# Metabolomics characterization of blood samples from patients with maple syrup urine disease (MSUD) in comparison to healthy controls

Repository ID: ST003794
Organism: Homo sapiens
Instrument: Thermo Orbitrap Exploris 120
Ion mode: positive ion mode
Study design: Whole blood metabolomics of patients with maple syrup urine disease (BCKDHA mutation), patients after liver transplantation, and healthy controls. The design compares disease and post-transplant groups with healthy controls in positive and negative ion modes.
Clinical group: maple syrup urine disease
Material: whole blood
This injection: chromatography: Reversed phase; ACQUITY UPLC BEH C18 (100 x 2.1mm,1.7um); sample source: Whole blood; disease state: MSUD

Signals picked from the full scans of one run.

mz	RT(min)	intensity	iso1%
309.174	1.58	9.5e5	-
240.181	1.58	7.3e5	-
663.517	1.58	6.9e5	73
78.882	1.58	6.9e5	-
78.898	1.58	6.7e5	-
92.011	1.58	6.6e5	-
92.029	1.58	6.2e5	-
360.202	1.58	6.0e5	-
621.946	1.58	5.9e5	-
273.655	1.58	5.3e5	-
78.866	1.58	5.0e5	-
796.020	1.58	4.9e5	-
92.048	1.58	4.6e5	-
91.992	1.58	4.4e5	-
482.272	1.58	4.0e5	-
426.249	1.58	3.7e5	-
192.138	1.58	3.6e5	-
224.128	1.58	3.5e5	-
78.930	1.58	3.1e5	-
711.933	1.58	3.1e5	-
832.090	1.58	2.9e5	-
200.092	1.58	2.4e5	-
478.186	1.58	2.3e5	-
456.845	1.58	2.2e5	-
243.170	1.58	2.2e5	-
733.229	1.58	2.2e5	-
252.123	1.58	1.5e5	-
131.049	1.58	1.1e6	-
830.589	1.58	1.1e6	103
167.084	1.58	1.1e6	-
215.048	1.58	9.9e5	-
192.066	1.58	9.8e5	-
717.815	1.58	8.8e5	62
712.649	1.58	8.5e5	-
663.684	1.58	7.9e5	-
630.783	1.58	7.5e5	78
854.427	1.58	6.7e5	-
246.145	1.58	6.6e5	-
103.055	1.58	6.0e5	-
461.013	1.58	5.1e5	70
538.530	1.58	4.9e5	61
216.123	1.58	4.8e5	-
732.796	1.58	4.2e5	-
489.257	1.58	4.0e5	-
623.569	1.58	4.0e5	-
674.299	1.58	3.3e5	-
830.422	1.58	3.1e5	-
486.165	1.58	3.1e5	-
251.665	1.58	2.8e5	-
450.154	1.58	1.8e5	-
238.107	1.58	1.7e5	-
712.364	1.59	1.4e6	18
830.756	1.59	1.3e6	101
712.077	1.59	1.1e6	-
298.097	1.59	1.1e6	-
712.507	1.59	9.8e5	-
233.150	1.59	9.6e5	-
189.123	1.59	8.5e5	-
461.263	1.59	7.5e5	-
315.134	1.59	6.7e5	-
82.537	1.59	6.0e5	-
623.319	1.59	5.3e5	-
425.167	1.59	4.7e5	-
342.131	1.59	4.6e5	-
623.193	1.59	4.3e5	-
407.882	1.59	3.5e5	-
388.613	1.59	3.0e5	-
334.140	1.59	2.9e5	-
652.664	1.59	2.4e5	-
113.964	1.59	2.3e5	-
283.668	1.59	2.2e5	-
182.985	1.59	2.2e5	-
407.548	1.59	2.1e5	-
186.076	1.59	2.1e5	-
116.071	1.59	1.9e5	-
171.149	1.59	1.7e5	-
108.518	1.59	1.6e5	-
247.129	1.59	1.4e6	-
261.131	1.59	1.1e6	-
654.208	1.59	1.0e6	-
256.176	1.59	9.2e5	-
392.149	1.59	8.5e5	-
284.207	1.59	5.7e5	-
253.118	1.59	5.3e5	-
498.942	1.59	4.9e5	-
370.227	1.59	4.2e5	-
208.133	1.59	3.3e5	-
264.094	1.59	3.0e5	-
158.118	1.59	1.6e5	-
276.181	1.60	1.1e6	-
420.144	1.60	9.8e5	-
232.154	1.60	7.4e5	-
170.081	1.60	6.2e5	-
100.510	1.60	5.6e5	-
100.076	1.60	5.5e5	-
415.255	1.60	5.5e5	-
146.118	1.60	5.2e5	-
397.226	1.60	4.5e5	-
476.170	1.60	3.3e5	-
487.149	1.60	2.7e5	-
666.347	1.60	2.5e5	-
115.964	1.60	1.6e5	-
159.092	1.60	1.0e6	-
300.202	1.60	7.8e5	-
283.175	1.60	5.6e5	-
409.187	1.60	5.1e5	-
206.094	1.60	5.0e5	-
318.166	1.60	4.8e5	-
364.187	1.60	3.8e5	-
747.989	1.60	3.1e5	-
286.176	1.60	2.6e5	-
267.134	1.60	2.1e5	-
207.113	1.61	8.3e5	-
146.060	1.61	7.7e5	-
100.011	1.61	5.9e5	-
933.118	1.61	5.5e5	-
344.228	1.61	5.3e5	-
932.942	1.61	4.7e5	-
696.161	1.61	4.6e5	-
695.759	1.61	4.6e5	-
227.175	1.61	4.6e5	-
708.474	1.61	4.3e5	-
170.060	1.61	4.2e5	-
855.332	1.61	3.9e5	-
775.699	1.61	3.7e5	-
783.432	1.61	3.4e5	-
305.157	1.61	3.4e5	-
748.540	1.61	3.4e5	-
94.045	1.61	3.0e5	-
859.569	1.61	2.1e5	-
245.186	1.61	9.2e5	-
933.000	1.61	8.9e5	-
86.614	1.61	7.8e5	-
769.335	1.61	7.4e5	-
102.034	1.61	7.1e5	-
86.624	1.61	7.1e5	-
855.768	1.61	7.0e5	-
574.311	1.61	7.0e5	-
711.142	1.61	7.0e5	-
612.552	1.61	6.6e5	-
79.396	1.61	6.4e5	-
86.634	1.61	6.2e5	-
772.537	1.61	5.9e5	87
574.060	1.61	5.8e5	84
86.604	1.61	5.7e5	-
855.045	1.61	5.6e5	-
769.516	1.61	5.5e5	-
855.870	1.61	5.4e5	-
778.065	1.61	5.3e5	-
851.666	1.61	4.9e5	-
709.890	1.61	4.9e5	-
855.569	1.61	4.6e5	72
86.644	1.61	4.6e5	-
580.134	1.61	4.5e5	-
656.361	1.61	4.5e5	-
695.960	1.61	4.4e5	-
95.275	1.61	4.3e5	-
774.607	1.61	4.3e5	-
377.734	1.61	4.2e5	-
772.970	1.61	4.2e5	-
95.264	1.61	4.1e5	-
774.334	1.61	4.1e5	-
86.594	1.61	4.1e5	-
756.386	1.61	4.1e5	-
777.882	1.61	4.0e5	-
748.291	1.61	3.9e5	-
95.286	1.61	3.9e5	-
852.869	1.61	3.7e5	-
73.323	1.61	3.6e5	-
775.426	1.61	3.5e5	-
855.473	1.61	3.1e5	125
854.903	1.61	3.1e5	-
845.967	1.61	3.1e5	-
705.474	1.61	3.0e5	-
579.967	1.61	2.9e5	125
727.980	1.61	2.9e5	-
846.266	1.61	2.9e5	-
710.725	1.61	2.8e5	205
545.305	1.61	2.8e5	-
524.513	1.61	1.8e5	-
631.340	1.61	1.7e5	-
660.211	1.61	1.4e6	-
952.189	1.61	1.3e6	89
780.157	1.61	1.1e6	36
612.767	1.61	1.0e6	-
612.624	1.61	9.5e5	-
612.838	1.61	8.8e5	-
612.910	1.61	8.8e5	-
769.152	1.61	8.1e5	-
865.828	1.61	8.0e5	-
279.633	1.61	8.0e5	-
866.029	1.61	8.0e5	-
933.061	1.61	7.8e5	-
769.243	1.61	7.8e5	-
79.415	1.61	7.8e5	-
612.695	1.61	7.4e5	-
713.225	1.61	7.4e5	-
413.154	1.61	7.1e5	-
470.760	1.61	7.1e5	69
713.392	1.61	7.0e5	-
